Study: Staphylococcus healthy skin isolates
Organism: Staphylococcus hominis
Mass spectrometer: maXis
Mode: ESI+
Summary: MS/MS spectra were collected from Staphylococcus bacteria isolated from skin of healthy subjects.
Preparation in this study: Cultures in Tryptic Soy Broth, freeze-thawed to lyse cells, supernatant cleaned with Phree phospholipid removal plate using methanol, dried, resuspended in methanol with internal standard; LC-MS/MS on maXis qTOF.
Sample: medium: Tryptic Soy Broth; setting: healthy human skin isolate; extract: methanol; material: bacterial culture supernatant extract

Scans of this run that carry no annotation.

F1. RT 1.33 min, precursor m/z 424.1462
147.076	100
130.051	59
231.165	35
244.131	32
241.083	27
165.104	22
276.119	22
229.162	19
229.118	18
249.117	17
277.118	17
293.123	17
148.081	17
258.104	16
242.084	16
330.145	16
146.940	15
259.086	15
345.156	14
272.134	14
126.053	13
183.115	13
181.061	13
393.125	13
223.075	13
422.191	13
230.154	12
202.129	12

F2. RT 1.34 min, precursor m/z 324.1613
272.135	100
229.150	65
213.083	33
213.122	28
301.146	26
86.099	25
183.149	24
247.140	21
200.144	21
211.131	19
166.083	19
112.071	19
120.078	15
273.126	15
175.109	14
159.071	13
292.153	12
159.048	11
277.135	11
239.141	11
244.143	11
166.061	10
230.155	10
197.127	10
201.118	10
174.133	10
173.124	9
125.074	9

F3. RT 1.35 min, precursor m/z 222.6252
173.125	100
130.046	92
84.048	51
115.087	41
201.123	23
107.020	20
185.158	18
206.069	18
206.157	16
102.049	15
131.059	15
183.148	14
95.079	14
130.076	14
213.162	14
178.095	14
189.053	13
193.160	13
195.008	12
127.084	12
98.057	12
129.034	11
132.105	11
184.088	10
200.106	10
221.092	10
221.115	8
182.036	7

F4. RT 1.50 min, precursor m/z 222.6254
130.049	100
173.128	63
115.089	28
201.119	25
84.047	24
131.056	22
185.164	21
101.072	17
213.153	12
174.135	11
116.067	10
196.136	8
130.009	8
181.101	7
120.083	6
183.138	6
199.068	6
199.105	5
167.088	5
170.142	5
212.141	5
129.991	5
146.111	5
185.106	5
201.089	5
210.083	5
214.088	5
132.052	4

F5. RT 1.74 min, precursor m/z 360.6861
360.689	100
116.071	85
227.177	65
110.073	51
199.179	44
129.100	36
181.057	17
166.062	17
247.128	16
244.130	16
176.118	15
226.117	13
227.097	13
132.099	12
209.060	11
228.178	11
155.074	10
235.115	10
207.147	10
303.159	10
182.066	9
233.141	9
86.099	9
253.123	9
185.156	9
314.137	9
252.157	9
84.077	9

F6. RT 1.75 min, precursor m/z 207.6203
130.049	100
143.118	42
84.044	33
199.114	13
189.075	13
171.111	12
102.050	12
116.091	9
181.083	9
172.116	8
131.061	7
191.125	7
166.097	7
115.076	6
206.117	6
147.077	6
206.079	6
101.075	5
193.134	4

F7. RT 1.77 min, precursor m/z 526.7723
341.217	100
244.166	98
244.131	84
203.100	67
223.156	40
110.071	39
327.166	38
286.167	36
524.227	33
318.125	32
246.136	29
342.216	26
251.149	26
524.258	24
203.075	23
525.235	23
245.165	22
263.109	20
295.168	19
526.767	19
204.112	18
213.085	18
225.123	17
258.151	17
213.124	16
510.241	16
226.121	16
284.159	16

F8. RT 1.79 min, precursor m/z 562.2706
562.274	100
244.129	55
331.161	42
215.135	26
559.280	21
546.277	19
215.101	18
344.148	17
322.177	17
173.125	16
457.229	15
201.122	15
243.132	14
560.259	14
261.131	13
187.133	12
245.132	11
219.133	11
102.058	10
245.075	10
346.151	10
189.083	10
249.128	10
230.103	10
185.087	10
296.199	9
229.112	9
129.105	9

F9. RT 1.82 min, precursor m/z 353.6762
175.090	100
260.193	42
127.088	37
203.082	32
235.104	26
352.151	24
201.124	24
244.130	23
147.111	22
233.095	20
217.084	19
353.671	18
104.054	14
130.087	13
176.092	13
102.057	12
159.082	12
245.079	12
197.130	12
244.172	11
155.080	10
321.186	10
261.095	9
189.068	9
141.067	8
195.073	8
86.096	8
187.064	7

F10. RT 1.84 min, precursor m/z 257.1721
86.098	100
171.113	52
251.148	48
120.080	39
226.151	37
169.132	32
130.051	31
156.077	28
130.090	26
235.108	25
240.139	24
197.127	23
155.084	21
129.099	21
231.112	21
147.114	20
110.072	20
244.156	18
229.149	18
247.149	17
227.130	16
175.115	14
216.147	14
93.075	14
131.052	14
201.121	14
105.061	14
127.071	13

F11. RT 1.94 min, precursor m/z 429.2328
245.112	100
429.235	21
246.117	18
427.248	18
197.126	15
244.127	13
217.118	12
296.196	11
211.142	6
314.173	6
229.155	5
133.062	4
183.149	4
169.133	4
185.126	4
315.176	4
232.128	4
233.127	4
183.115	3
198.136	3

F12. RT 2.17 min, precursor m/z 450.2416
279.132	100
366.199	16
280.135	15
450.243	14
253.116	11
432.231	8
230.135	7
378.197	6
396.213	6
414.221	5
448.233	5
261.122	4
171.110	3
367.207	3

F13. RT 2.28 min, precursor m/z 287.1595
116.071	100
214.127	43
169.108	14
186.133	10
197.101	8
120.082	8
112.088	6
217.133	5
171.111	5
185.165	4
213.159	4
215.131	4
86.094	4

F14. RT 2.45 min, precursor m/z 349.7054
171.111	100
217.116	83
143.117	82
183.147	64
312.190	61
211.143	32
318.167	27
144.122	19
244.126	14
215.138	13
268.167	12
199.107	11
120.079	10
171.146	10
104.053	8
313.200	7
156.073	7
218.119	7
295.179	6
116.062	6
294.165	6
132.101	6
290.146	6
102.052	5
229.148	5
212.147	5
200.107	5
303.141	5

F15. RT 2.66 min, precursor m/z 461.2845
229.154	100
461.286	87
251.149	48
223.155	42
459.260	29
263.137	25
110.072	19
360.187	14
197.131	14
183.152	14
230.158	12
178.132	8
433.286	8
215.133	6
205.098	6
235.141	6
252.157	6
234.123	5
169.139	5
316.172	5
86.095	5
217.132	5
361.190	4
198.123	4
183.128	4
223.097	4
233.095	4
201.088	4

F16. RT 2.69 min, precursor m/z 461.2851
229.153	100
459.259	73
263.138	60
360.191	56
461.286	50
251.147	29
197.126	26
223.154	23
169.132	20
230.157	16
110.070	12
205.099	11
264.140	9
361.195	7
198.131	7
183.147	6
170.131	6
330.154	5
157.091	5
178.136	5
214.117	5
200.134	5
433.287	5
217.123	5
195.106	4
213.158	4
330.189	4
188.070	4

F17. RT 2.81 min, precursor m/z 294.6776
116.071	100
263.149	78
235.155	34
264.150	15
122.069	9
236.156	7
117.071	5
86.098	4
183.147	4
95.062	3

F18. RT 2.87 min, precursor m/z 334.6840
201.120	100
212.102	78
229.154	39
167.081	24
229.116	22
258.138	12
125.073	12
309.147	11
195.074	9
263.133	8
132.099	8
202.124	8
183.149	7
229.079	7
184.083	7
183.122	7
331.206	7
326.174	6
233.166	6
86.096	6
189.039	6
302.683	6
100.016	5
213.054	5
230.160	5
261.154	5
294.166	5
228.128	5

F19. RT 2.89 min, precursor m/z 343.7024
229.154	100
214.128	21
230.158	15
116.072	8
169.107	7
243.134	5
197.102	5
215.130	5
311.183	5
230.112	5
278.155	4
183.147	4
112.088	4

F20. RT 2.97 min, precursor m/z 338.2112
116.070	100
237.136	54
215.141	15
110.071	9
220.107	9
166.066	9
251.142	8
117.075	8
261.124	8
238.132	6
209.133	5
132.079	5
138.071	4
102.055	4
164.123	4
289.177	4
178.088	4
269.163	4
229.151	4
240.094	4
245.132	4
233.139	4
176.075	3
304.223	3

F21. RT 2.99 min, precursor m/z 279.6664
171.148	100
120.080	95
166.084	83
199.144	79
197.128	28
263.139	25
167.118	18
121.084	16
169.130	14
172.150	13
86.094	13
180.105	11
199.112	10
201.139	9
126.053	8
167.081	8
195.114	8
264.145	6
200.137	6
182.104	5
170.138	5
234.154	5
122.040	5
278.132	5
267.188	5
272.014	4
196.104	4
179.102	4

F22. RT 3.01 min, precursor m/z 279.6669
120.082	100
166.086	72
199.145	47
171.148	40
263.139	36
180.107	16
167.118	16
195.107	12
167.090	11
98.058	10
172.153	10
240.177	9
169.137	9
121.082	8
86.099	8
91.056	8
103.053	7
166.030	7
204.142	7
197.119	7
130.042	6
149.102	6
166.061	6
172.127	6
270.208	5
183.123	5
193.120	5
182.112	4

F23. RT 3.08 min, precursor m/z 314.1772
217.133	100
245.127	97
229.153	33
302.145	24
246.131	15
217.105	15
86.098	12
230.159	10
218.139	10
158.096	9
251.158	9
314.176	9
307.168	9
263.146	7
104.058	6
132.099	6
257.124	6
252.160	5
236.152	5
267.118	5
121.045	5
241.102	4
305.680	4
87.099	4
191.085	4
249.139	4
286.173	4
221.090	4

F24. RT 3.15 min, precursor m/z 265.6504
155.084	100
86.097	42
120.082	41
229.139	27
116.074	25
125.069	22
217.128	22
252.152	19
245.129	18
257.153	17
218.142	15
156.076	14
256.136	13
188.147	7

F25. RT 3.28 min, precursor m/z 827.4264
344.177	100
229.154	61
588.298	60
241.152	59
227.103	43
230.105	36
245.126	31
485.271	25
827.422	24
199.107	24
229.132	21
217.125	20
246.134	18
183.146	16
342.187	16
589.314	15
825.477	15
215.138	15
213.156	14
247.118	14
245.101	14
142.122	14
244.135	14
491.243	13
345.171	12
338.182	12
530.289	12
824.425	11

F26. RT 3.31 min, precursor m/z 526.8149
229.151	100
526.815	31
245.187	18
185.129	17
284.197	15
155.076	14
397.276	14
398.283	10
302.146	10
230.155	9
217.133	8
326.196	8
185.163	8
199.144	8
116.072	8
171.142	7
183.150	7
213.155	6
442.261	6
245.136	6
244.127	6
284.109	6
169.108	5
425.207	5
425.700	5
525.284	5
245.104	5
251.146	5

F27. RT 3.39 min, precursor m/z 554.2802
230.112	100
116.071	41
231.099	39
229.153	20
235.144	18
263.138	15
326.207	14
215.139	13
337.220	13
245.125	12
365.211	11
183.146	10
217.131	9
211.143	8
136.076	8
232.115	7
244.133	7
212.100	6
366.217	6
507.253	6
552.375	6
338.221	6
213.089	6
376.186	6
264.140	5
252.132	5
360.190	5
279.138	5

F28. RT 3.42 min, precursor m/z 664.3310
415.216	100
326.208	56
222.124	55
250.118	48
229.152	35
230.112	32
205.096	26
664.328	23
416.218	22
284.120	19
244.127	18
439.291	15
369.215	12
344.159	10
183.148	9
201.119	9
223.106	9
213.128	9
661.361	8
318.160	8
327.208	8
228.134	8
469.246	8
212.102	7
662.394	7
245.128	7
661.327	7
286.107	7

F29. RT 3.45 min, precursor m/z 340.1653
234.123	100
132.101	14
223.088	14
307.158	13
231.083	12
207.103	12
164.038	11
233.113	11
325.083	10
223.106	10
322.124	10
191.081	10
197.093	9
338.113	9
229.157	9
238.103	9
323.206	9
230.083	9
177.086	8
139.051	8
162.126	8
94.033	8
338.174	8
217.134	8
312.149	8
232.952	8
323.109	7
314.178	7

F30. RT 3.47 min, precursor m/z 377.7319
229.148	100
282.191	39
263.148	34
360.190	33
292.148	28
376.210	28
183.148	27
166.095	24
197.125	23
245.127	22
293.163	20
251.177	20
251.121	19
195.139	19
265.163	18
321.164	18
240.152	18
359.191	18
120.080	17
181.084	16
281.190	16
312.192	16
287.171	16
183.114	15
266.173	15
298.191	15
254.198	15
181.109	14

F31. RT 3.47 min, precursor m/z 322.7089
116.070	100
178.135	76
319.206	32
291.217	30
320.205	21
246.194	20
117.075	16
190.094	11
132.108	10
189.098	10
278.144	10
206.118	9
179.096	9
247.188	9
216.112	9
233.165	9
291.043	8
158.094	8
292.222	7
211.152	7
212.136	7
250.124	6
279.121	6
293.211	6
189.073	5
179.138	5
234.009	5
248.122	5

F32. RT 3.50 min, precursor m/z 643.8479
344.179	100
229.149	43
227.103	38
583.322	28
245.120	28
342.179	22
215.140	22
345.193	20
560.250	19
319.205	19
217.121	16
642.334	16
226.114	15
244.128	15
455.270	14
326.211	14
116.069	13
230.112	13
211.142	13
229.117	13
180.077	12
326.156	12
357.207	11
228.100	11
208.071	11
169.131	10
216.116	10
183.142	10

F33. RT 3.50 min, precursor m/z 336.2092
120.080	100
171.149	74
132.102	74
199.145	45
86.097	44
126.054	30
296.196	28
195.109	22
245.124	19
167.116	18
314.187	15
169.132	12
200.148	10
121.084	9
279.166	9
294.179	9
233.170	8
315.179	7
217.112	7
197.121	7
98.059	6
172.150	6
218.129	6
217.139	6
91.054	5
213.114	5
183.130	5
213.156	4

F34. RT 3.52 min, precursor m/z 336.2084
132.102	100
120.081	84
171.148	77
195.107	66
296.191	53
126.056	48
199.142	43
217.131	43
245.121	41
279.172	35
86.097	27
314.185	23
98.058	22
185.170	22
183.131	19
297.201	18
169.133	16
266.179	15
167.116	14
267.208	14
121.084	14
128.037	14
187.147	14
133.105	14
179.115	14
295.181	12
231.077	12
87.099	11

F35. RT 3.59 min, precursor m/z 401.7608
229.152	100
364.234	31
251.146	25
365.237	20
230.155	19
234.122	18
166.057	17
376.189	13
116.074	7
347.221	7
346.207	7
249.094	6
110.070	6
213.090	6
169.130	6
204.085	6
211.143	6
235.132	6
346.230	6
183.156	6
199.088	5
261.135	5
173.029	5
336.716	5
231.144	5
401.757	5
286.103	5
211.111	5

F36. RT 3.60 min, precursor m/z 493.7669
116.070	100
229.153	44
263.139	35
217.129	30
235.141	28
245.125	23
399.202	17
236.148	16
183.148	15
365.216	14
383.227	13
136.077	13
230.157	13
337.218	12
244.125	10
120.079	9
360.196	8
197.121	8
215.136	8
171.161	8
252.156	8
264.150	7
481.255	7
184.151	7
491.293	7
459.256	7
400.202	7
246.130	6

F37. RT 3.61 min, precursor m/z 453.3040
166.086	100
453.303	66
120.080	46
229.156	38
215.139	36
227.102	29
245.127	26
217.132	24
229.098	23
110.073	20
239.171	17
415.234	13
211.175	11
230.152	11
167.090	11
265.152	10
350.211	10
116.073	9
244.127	9
219.143	9
154.159	8
263.144	7
171.107	7
172.112	7
246.127	7
178.138	6
199.112	6
197.129	6

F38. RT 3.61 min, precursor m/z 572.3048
229.155	100
230.112	29
230.153	19
344.161	19
197.092	19
572.299	18
199.143	17
244.128	14
316.167	10
183.116	8
171.149	7
326.204	6
215.137	6
245.119	6
116.070	5
195.111	5
217.125	5
201.123	5
183.149	5
245.102	5
365.216	5
474.733	5
360.187	5
156.073	5
120.078	4
337.229	4
198.092	4
344.129	4

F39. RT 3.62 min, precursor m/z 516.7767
245.113	100
116.070	84
229.150	39
247.105	32
230.106	23
246.116	21
183.146	15
171.145	13
342.178	12
199.136	12
120.081	12
251.152	10
110.071	10
171.075	10
217.135	10
243.138	10
197.125	10
199.109	10
215.138	10
244.130	9
209.093	9
279.134	9
169.134	8
187.107	8
117.072	8
254.154	8
166.081	8
211.149	8

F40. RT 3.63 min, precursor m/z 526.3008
229.151	100
526.296	43
215.138	37
230.164	25
183.150	24
86.098	23
312.176	21
116.068	18
300.128	18
245.114	17
244.132	17
399.205	16
217.108	16
231.164	16
227.155	15
395.198	15
167.115	15
408.180	15
219.135	14
219.112	14
395.229	14
263.131	14
285.133	14
169.116	13
286.167	13
279.144	13
237.135	13
372.212	13

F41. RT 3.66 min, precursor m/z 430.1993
229.147	100
299.102	61
298.178	22
116.064	21
174.059	18
227.144	17
185.128	13
183.146	13
230.148	13
263.133	13
249.100	13
195.109	12
217.128	12
98.029	12
430.196	12
175.106	12
312.169	11
299.182	11
227.107	11
289.145	11
300.098	11
325.191	11
182.108	11
216.125	10
342.146	10
253.110	10
384.228	10
281.218	10

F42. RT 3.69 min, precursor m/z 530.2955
229.149	100
530.293	78
215.140	34
244.127	25
155.077	24
223.104	19
344.179	19
227.119	16
302.155	16
116.070	15
217.124	14
246.134	14
195.110	13
270.184	13
263.144	12
311.206	12
183.140	11
200.070	11
120.082	11
409.243	11
263.121	11
370.187	10
360.184	10
394.231	10
408.195	10
245.112	9
232.170	9
285.122	9

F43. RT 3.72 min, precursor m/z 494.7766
229.155	100
269.098	96
230.155	48
116.073	46
245.118	45
269.058	42
235.144	41
229.123	41
251.084	36
213.163	33
199.112	30
280.138	29
136.075	28
492.204	24
432.260	24
184.143	23
210.119	23
268.156	22
183.151	22
323.220	22
231.167	21
363.176	21
206.081	21
302.166	21
325.179	21
332.195	21
415.183	21
301.199	20

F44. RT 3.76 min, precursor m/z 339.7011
116.070	100
212.118	74
325.206	27
185.109	18
280.173	17
86.099	12
257.136	10
223.089	10
325.154	8
264.141	8
281.184	8
213.114	7
212.083	7
261.127	6
326.199	6
220.149	6
240.118	5
195.087	5
240.096	5
231.071	5
143.114	5
156.076	5
309.172	4
159.104	4
192.108	4
305.167	4
308.177	4
326.131	4

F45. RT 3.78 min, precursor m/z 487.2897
215.135	100
487.284	100
245.166	51
118.084	48
273.164	44
374.209	41
229.141	39
263.141	35
116.067	33
244.122	29
169.076	28
137.035	23
219.111	23
308.186	23
339.067	22
211.148	21
343.145	21
190.120	21
310.219	21
401.204	21
238.116	21
358.189	21
326.206	19
112.867	19
169.095	19
310.178	19
442.240	19
143.115	18

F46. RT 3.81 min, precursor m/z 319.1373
319.139	100
277.127	59
231.120	19
233.141	10
160.055	6
148.078	5
136.049	5
130.051	5
146.034	5
317.138	5
161.114	5
232.129	4
317.087	4
203.062	4
203.120	4
277.079	4
273.136	4
262.038	4
163.052	3
190.098	3
317.187	3
215.102	3
165.065	3
217.068	3
164.046	3
278.128	2
204.062	2
246.147	2

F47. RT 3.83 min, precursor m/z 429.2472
298.176	100
429.249	73
166.087	33
317.162	28
255.107	26
106.055	25
116.068	24
230.153	24
409.262	23
215.142	22
395.296	22
230.126	21
284.168	20
171.092	19
186.095	18
229.148	18
359.097	18
174.052	17
158.074	17
140.863	16
356.210	16
239.144	16
272.051	16
273.947	16
227.141	16
251.121	16
266.774	16
310.200	16

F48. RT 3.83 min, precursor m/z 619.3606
344.179	100
229.152	81
245.113	47
227.101	42
583.327	41
457.264	41
342.183	36
213.159	35
132.100	32
312.230	28
185.161	26
217.129	23
229.120	21
118.082	19
199.108	19
199.138	18
183.149	17
231.165	16
312.197	15
585.326	15
230.164	15
326.162	15
235.141	15
360.182	15
171.144	14
120.079	13
215.134	13
313.234	13

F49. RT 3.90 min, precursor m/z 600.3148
247.116	100
230.113	90
275.112	73
485.250	57
360.193	55
229.154	51
372.165	27
600.309	27
326.213	24
245.139	23
263.136	19
183.149	17
191.055	16
244.127	16
327.207	16
361.192	15
248.120	15
211.146	14
344.186	13
231.116	12
302.147	12
116.075	11
273.138	11
200.130	11
184.157	10
213.171	10
457.254	10
455.703	10

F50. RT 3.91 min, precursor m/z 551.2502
229.149	100
326.210	100
183.149	65
551.254	65
245.118	49
244.131	38
360.187	36
216.144	36
263.141	34
215.141	33
183.129	32
254.120	32
391.237	32
264.140	31
195.110	31
461.257	27
291.130	26
227.123	25
244.109	25
179.107	24
325.175	24
249.124	23
167.142	22
296.167	22
178.050	22
338.190	21
420.124	21
132.101	21

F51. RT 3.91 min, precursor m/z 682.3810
360.191	100
263.133	31
653.354	23
361.187	21
453.247	18
229.154	17
226.119	16
230.108	15
340.157	13
296.194	11
638.352	11
169.129	11
197.127	11
459.254	10
215.138	9
244.128	9
243.135	8
365.220	8
679.337	8
362.189	7
654.333	7
654.368	7
454.254	7
312.194	7
326.207	7
245.136	7
259.063	7
344.179	7
